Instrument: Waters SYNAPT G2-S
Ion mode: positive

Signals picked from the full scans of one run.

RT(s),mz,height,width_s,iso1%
1154,286.8830,1.8e2,44,-
1157,308.8674,5.1e2,31,-
1157,350.8891,3.8e2,45,-
1157,309.9354,2.8e2,25,-
1157,370.0512,2.6e2,102,-
1157,486.7547,2.4e2,25,-
1157,282.9056,2.4e2,54,-
1157,350.8255,2.3e2,43,-
1157,473.7591,2.2e2,28,-
1157,454.7870,2.0e2,14,-
1162,399.8030,7.5e2,19,-
1162,324.8360,3.8e2,28,-
1162,408.7913,2.5e2,66,-
1162,462.2694,2.5e2,26,-
1162,480.7836,2.1e2,45,-
1162,371.8018,2.0e2,22,-
1162,579.7317,1.5e2,36,-
1162,615.7245,1.5e2,26,-
1165,355.0692,3.7e2,31,-
1165,331.8411,3.3e2,83,-
1165,262.8581,3.0e2,48,-
1165,389.8078,2.8e2,37,-
1165,527.1564,2.5e2,46,-
1165,375.8545,2.3e2,26,-
1165,365.8288,2.0e2,26,-
1165,413.7919,1.8e2,30,-
1165,401.7748,1.7e2,30,-
1165,434.7447,1.4e2,38,-
1169,387.8069,1.8e2,28,-
1169,218.8672,1.3e2,25,-
1169,459.7643,1.2e2,23,-
1173,295.8350,4.3e2,89,-
1173,370.8394,4.0e2,51,-
1173,477.7772,3.5e2,80,-
1173,317.8178,3.2e2,81,-
1173,305.8648,2.5e2,44,-
1173,381.0777,1.7e2,17,-
1176,407.8183,4.9e2,54,-
1176,385.8490,3.3e2,28,-
1176,364.8240,2.3e2,28,-
1176,440.7603,2.0e2,33,-
1176,353.8274,1.7e2,31,-
1176,428.0422,1.4e2,21,-
1181,397.8305,3.6e2,25,-
1181,397.7934,3.2e2,62,-
1181,290.8537,3.1e2,47,-
1181,411.7953,2.9e2,111,-
1181,463.7711,2.4e2,76,-
1181,484.7534,2.3e2,44,-
1181,270.9075,2.3e2,76,-
1181,477.7493,2.1e2,35,-
1181,547.7338,2.0e2,13,-
1181,464.7587,1.9e2,26,-
1184,385.8387,7.3e2,26,-
1184,379.8194,5.6e2,53,-
1184,334.8235,2.7e2,17,-
1184,363.8556,2.3e2,21,-
1184,257.1469,1.8e2,29,-
1184,409.7954,1.5e2,26,-
1186,399.7996,8.9e2,52,-
1186,250.9049,3.8e2,36,-
1186,267.8761,3.5e2,85,-
1186,457.7624,2.9e2,62,-
1186,341.8318,2.8e2,24,-
1186,380.8208,2.7e2,20,-
1186,411.7565,2.7e2,119,-
1186,381.8180,2.3e2,20,-
1186,332.8485,2.2e2,59,-
1190,302.0787,3.5e2,45,-
1190,348.8871,3.5e2,23,-
1190,363.8151,3.3e2,25,-
1190,309.9337,2.8e2,21,-
1190,356.8039,2.6e2,13,-
1190,387.8397,2.6e2,142,-
1190,468.7923,2.0e2,61,-
1190,374.8148,1.7e2,26,-
1190,405.7837,1.7e2,41,-
1193,391.8119,5.5e2,17,-
1193,392.8165,5.0e2,42,-
1193,331.8483,3.5e2,69,-
1193,341.8403,2.7e2,53,-
1193,336.8673,2.5e2,28,-
1193,434.7761,2.5e2,42,-
1193,269.9065,2.5e2,22,-
1193,286.9186,2.3e2,44,-
1193,318.8662,2.0e2,27,-
1193,435.7895,1.7e2,26,-
1193,281.0979,1.4e2,26,-
1198,414.2696,7.3e2,123,-
1198,386.8033,2.8e2,48,-
1198,379.7847,1.8e2,21,-
1198,458.7674,1.3e2,64,-
1200,311.8352,5.2e2,168,-
1200,389.8140,3.5e2,23,-
1200,467.7939,3.2e2,37,-
1200,412.7975,2.5e2,49,-
1200,411.7641,2.1e2,31,-
1203,369.8251,4.1e2,34,-
1203,309.8540,3.4e2,25,-
1203,437.8205,3.2e2,46,-
1203,462.7717,3.0e2,28,-
1203,332.9475,2.9e2,48,-
1203,251.9011,2.6e2,40,-
1203,264.8601,2.2e2,38,-
1203,371.8319,2.2e2,122,-
1203,427.7951,2.0e2,42,-
1203,412.7612,1.8e2,70,-
1203,497.1134,1.6e2,26,-
1203,296.8976,1.4e2,28,-
1206,365.8227,2.5e2,35,-
1206,418.7699,2.2e2,63,-
1206,484.7599,1.8e2,52,-
1206,518.7302,1.3e2,13,-
1210,385.8441,8.0e2,41,-
1210,402.8071,5.6e2,131,-
1210,391.8164,3.3e2,37,-
1210,347.8185,3.2e2,42,-
1210,314.8805,2.9e2,54,-
1210,403.8044,2.7e2,41,-
1210,376.8551,2.4e2,118,-
1210,418.8767,2.4e2,20,-
1210,327.8268,2.0e2,28,-
1210,313.8441,1.9e2,38,-
1210,307.0437,1.4e2,51,-
1213,425.7949,2.9e2,20,-
1213,456.7605,2.9e2,45,-
1213,375.8108,2.7e2,107,-
1213,348.8831,2.3e2,26,-
1213,400.7993,2.3e2,94,-
1213,306.8925,1.9e2,37,-
1218,336.8606,3.5e2,147,-
1218,447.8080,3.2e2,102,-
1218,385.8324,2.7e2,65,-
1218,397.8028,2.6e2,56,-
1218,409.8150,2.5e2,77,-
1218,242.9253,2.3e2,28,-
1218,475.8087,2.1e2,31,-
1218,414.8023,2.1e2,51,-
1218,424.8924,2.0e2,54,-
1218,355.8022,1.9e2,29,-
1218,444.7686,1.8e2,31,-
1218,362.8808,1.8e2,36,-
1218,472.7635,1.6e2,39,-
1221,292.8976,8.2e2,102,-
1221,360.8788,4.3e2,28,-
1221,295.8388,4.2e2,73,-
1221,214.9174,3.6e2,28,-
1221,337.8592,3.4e2,88,-
1221,409.8223,3.2e2,51,-
1221,217.8613,3.0e2,34,-
1221,412.7938,2.9e2,48,-
1221,441.2987,2.8e2,25,-
1221,392.8075,2.6e2,55,-
1221,479.7489,2.4e2,91,-
1221,365.8288,2.4e2,22,-
1221,314.8714,2.2e2,22,-
1221,352.8245,2.1e2,22,-
1221,315.8577,1.9e2,70,-
1221,508.1020,1.9e2,33,-
1226,339.8328,7.3e2,163,-
1226,365.1038,6.1e2,138,-
1226,340.8407,4.1e2,78,-
1226,350.8940,3.6e2,66,-
1226,382.8354,2.2e2,60,-
1226,401.8084,2.2e2,19,-
1226,422.8541,2.1e2,32,-
1226,302.8852,2.1e2,20,-
1226,262.9236,2.0e2,51,-
1226,485.7936,1.3e2,25,-
1229,270.9763,2.9e2,35,-
1229,468.7553,2.4e2,25,-
1229,387.8469,1.4e2,25,-
1232,262.8574,4.8e2,75,-
1232,282.9024,3.9e2,138,-
1232,348.8870,3.2e2,23,-
1232,439.7995,2.5e2,50,-
1232,234.8996,2.4e2,38,-
1232,479.7797,2.1e2,28,-
1232,428.8743,2.1e2,35,-
1235,439.7936,4.6e2,99,-
1235,290.8625,3.7e2,40,-
1235,408.8247,3.4e2,55,-
1235,492.7782,2.4e2,98,-
1235,474.7695,2.3e2,67,-
1235,417.8104,2.1e2,25,-
1238,407.7915,2.7e2,78,-
1238,252.9082,1.7e2,36,-
1238,312.8433,1.4e2,39,-
1238,295.1930,1.3e2,72,-
1238,333.8257,1.3e2,33,-
1241,428.0347,4.9e2,95,-
1241,334.8225,4.3e2,49,-
1241,330.8452,4.2e2,107,-
1241,270.9118,3.3e2,53,-
1241,325.8346,3.1e2,31,-
1241,439.7879,2.9e2,38,-
1241,320.8633,2.6e2,25,-
1241,264.8981,2.3e2,52,-
1241,398.8304,2.1e2,56,-
1241,552.7550,1.9e2,20,-
1241,443.8299,1.7e2,26,-
1241,286.8852,1.5e2,28,-
1241,549.7328,1.2e2,35,-
1246,469.7916,4.6e2,77,-
1246,392.8156,4.6e2,28,-
1246,331.8459,3.4e2,47,-
1246,397.8360,2.6e2,65,-
1246,248.8822,1.9e2,26,-
1246,339.8006,1.8e2,28,-
1246,323.8360,1.7e2,28,-
1249,335.8582,6.3e2,33,-
1249,357.8453,5.2e2,55,-
1249,347.8498,4.7e2,101,-
1249,387.8321,4.6e2,46,-
1249,367.8363,4.5e2,124,-
1249,357.8048,2.8e2,55,-
1249,386.8383,2.7e2,72,-
1249,362.8224,2.5e2,81,-
1249,264.8633,2.3e2,50,-
1249,377.8517,1.6e2,23,-
1254,407.8234,6.7e2,35,-
1254,337.8574,3.4e2,58,-
1254,385.8004,2.7e2,25,-
1254,305.8665,2.7e2,150,-
1257,280.8685,4.2e2,120,-
1257,386.8442,3.7e2,40,-
1257,469.7555,3.6e2,19,-
1257,319.8524,3.5e2,154,-
1257,257.1492,3.1e2,35,-
1257,310.8687,3.0e2,32,-
1257,309.8491,2.3e2,27,-
1257,242.9266,2.2e2,27,-
1257,457.7622,1.9e2,27,-
1257,489.7375,1.7e2,35,-
1257,408.8532,1.4e2,27,-
1260,399.7949,6.3e2,67,-
1260,275.8895,5.1e2,60,-
1260,184.8880,4.8e2,32,-
1260,391.8118,3.5e2,53,-
1260,245.8928,3.0e2,72,-
1260,387.8097,2.2e2,55,-
1260,347.8207,2.1e2,44,-
1260,429.2451,2.0e2,31,-
1260,428.8730,1.8e2,19,-
1260,400.8103,1.7e2,59,-
1260,325.8592,1.7e2,32,-
1260,283.8870,1.6e2,32,-
1265,246.8889,3.4e2,23,-
1265,337.8633,3.2e2,75,-
1265,310.8633,2.8e2,43,-
1265,394.7889,2.6e2,89,-
1265,398.8358,2.6e2,25,-
1265,408.8197,2.5e2,16,-
1265,354.8701,2.4e2,101,-
1265,424.7942,2.3e2,55,-
1265,252.8717,2.2e2,40,-
1265,380.8224,2.0e2,23,-
1265,411.7919,2.0e2,32,-
1265,402.7763,1.7e2,31,-
1265,256.9291,1.7e2,47,-
1265,405.7890,1.7e2,25,-
1268,296.9020,4.6e2,47,-
1268,389.8175,3.8e2,67,-
1268,251.8683,2.9e2,35,-
1268,309.8696,2.6e2,39,-
1268,417.8099,2.4e2,67,-
1268,207.9042,2.1e2,39,-
1268,370.8232,1.9e2,34,-
1268,302.8549,1.6e2,19,-
1273,362.9196,3.9e2,28,-
1273,313.8768,3.5e2,33,-
1273,347.8569,3.4e2,63,-
1273,318.8514,3.4e2,47,-
1273,385.8100,3.0e2,33,-
1273,334.8186,2.7e2,62,-
1273,352.8331,2.3e2,43,-
1273,318.8650,2.2e2,41,-
1273,418.8778,2.0e2,35,-
1273,295.1953,1.8e2,59,-
1277,226.9511,1.7e3,382,-
1277,357.8422,6.8e2,257,-
1277,206.9018,2.7e2,51,-
1277,263.8627,2.4e2,92,-
1277,413.7991,1.8e2,39,-
1281,345.8577,2.8e2,36,-
1281,363.8084,2.7e2,31,-
1281,486.7568,2.0e2,55,-
1281,404.8154,1.7e2,44,-
1281,422.8584,1.7e2,108,-
1285,335.8626,8.0e2,175,-
1285,324.8344,4.2e2,67,-
1285,496.3389,2.9e2,87,-
1285,437.8146,2.6e2,51,-
1285,477.7811,2.2e2,67,-
1285,486.7639,1.8e2,33,-
1285,327.8409,1.7e2,39,-
1288,295.8707,5.5e2,87,-
1288,430.9132,3.9e2,63,-
1288,264.8583,3.7e2,63,-
1288,297.8332,3.3e2,52,-
1288,305.8616,3.3e2,24,-
1288,235.8720,2.9e2,36,-
1288,194.9094,2.6e2,79,-
1288,400.8044,2.2e2,36,-
1288,173.8701,2.0e2,52,-
1293,308.8694,6.1e2,28,-
1293,367.8232,3.5e2,87,-
1293,470.7929,2.9e2,55,-
1293,552.7545,2.6e2,39,-
1293,289.8519,2.0e2,48,-
1296,217.8618,3.7e2,28,-
1296,226.8973,3.0e2,33,-
1296,336.8589,2.8e2,51,-
1296,320.8631,2.0e2,64,-
1296,467.8160,1.7e2,44,-
1296,306.8561,1.4e2,25,-
1301,328.8743,7.0e2,70,-
1301,269.9061,4.2e2,36,-
1301,330.8538,3.3e2,41,-
1301,397.7966,2.8e2,70,-
1301,552.7451,2.7e2,136,-
1301,331.8497,2.3e2,61,-
1301,425.8299,1.8e2,28,-
1301,447.7756,1.1e2,20,-
1304,407.8182,6.5e2,52,-
1304,267.8770,6.4e2,106,-
1304,184.8877,4.1e2,23,-
1304,308.8651,4.1e2,52,-
1304,412.7941,2.9e2,56,-
1304,247.8838,2.8e2,28,-
1304,457.7667,2.4e2,16,-
1304,266.9132,2.2e2,36,-
1304,261.8586,2.0e2,36,-
1304,309.8522,2.0e2,44,-
1304,361.8665,1.4e2,36,-
1309,307.8673,7.8e2,56,-
1309,357.8062,2.7e2,61,-
1309,424.8950,2.7e2,103,-
1309,414.2751,2.5e2,36,-
1309,370.0464,2.5e2,43,-
1309,476.8066,1.6e2,33,-
1313,396.7919,4.3e2,44,-
1313,360.8894,3.7e2,36,-
1313,316.8682,3.1e2,28,-
1313,236.9390,2.6e2,36,-
1313,235.8760,2.6e2,56,-
1313,250.9124,1.9e2,48,-
1313,314.8474,1.8e2,52,-
1313,230.9280,1.5e2,52,-
1316,314.8760,5.5e2,118,-
1316,267.8731,5.4e2,20,-
1316,309.8645,5.3e2,61,-
1316,401.8060,4.1e2,103,-
1316,297.8404,2.9e2,25,-
1316,368.8317,2.7e2,48,-
1316,281.8592,2.4e2,67,-
1316,408.8231,2.4e2,51,-
1316,217.8937,1.9e2,44,-
1316,218.8635,1.8e2,36,-
1316,507.7450,1.7e2,51,-
1321,270.9098,4.3e2,59,-
1321,258.8882,3.8e2,84,-
1321,418.7769,3.5e2,36,-
1321,264.8606,3.4e2,76,-
1321,412.7668,2.5e2,61,-
1321,386.8450,2.5e2,36,-
1321,484.7583,1.8e2,25,-
1321,423.7917,1.4e2,36,-
1324,369.8321,9.2e2,51,-
1324,246.8927,3.0e2,51,-
1324,367.8000,2.6e2,67,-
1324,317.8182,2.5e2,126,-
1324,332.8500,2.3e2,59,-
1324,242.9261,2.2e2,72,-
1324,251.8708,2.0e2,56,-
1324,431.8026,1.9e2,61,-
1324,411.7995,1.7e2,39,-
1324,469.7585,1.5e2,20,-
1329,367.8308,7.0e2,84,-
1329,379.8249,4.8e2,79,-
1329,251.9024,3.6e2,31,-
1329,390.8158,3.2e2,71,-
1329,664.1711,3.2e2,69,-
1329,441.2964,2.7e2,61,-
1329,323.8316,2.6e2,84,-
1329,385.8047,2.6e2,76,-
1329,322.8300,2.3e2,39,-
1329,387.8094,2.1e2,64,-
1329,338.9017,1.7e2,56,-
1329,315.8578,1.6e2,44,-
1332,245.8931,4.5e2,35,-
1332,273.8906,4.5e2,52,-
1332,247.8936,3.3e2,116,-
1332,392.8226,3.1e2,36,-
1332,226.9042,2.9e2,44,-
1332,194.9355,2.8e2,48,-
1332,276.9082,2.7e2,139,-
1332,297.8735,2.5e2,59,-
1332,340.8452,2.0e2,24,-
1332,538.2793,1.9e2,64,-
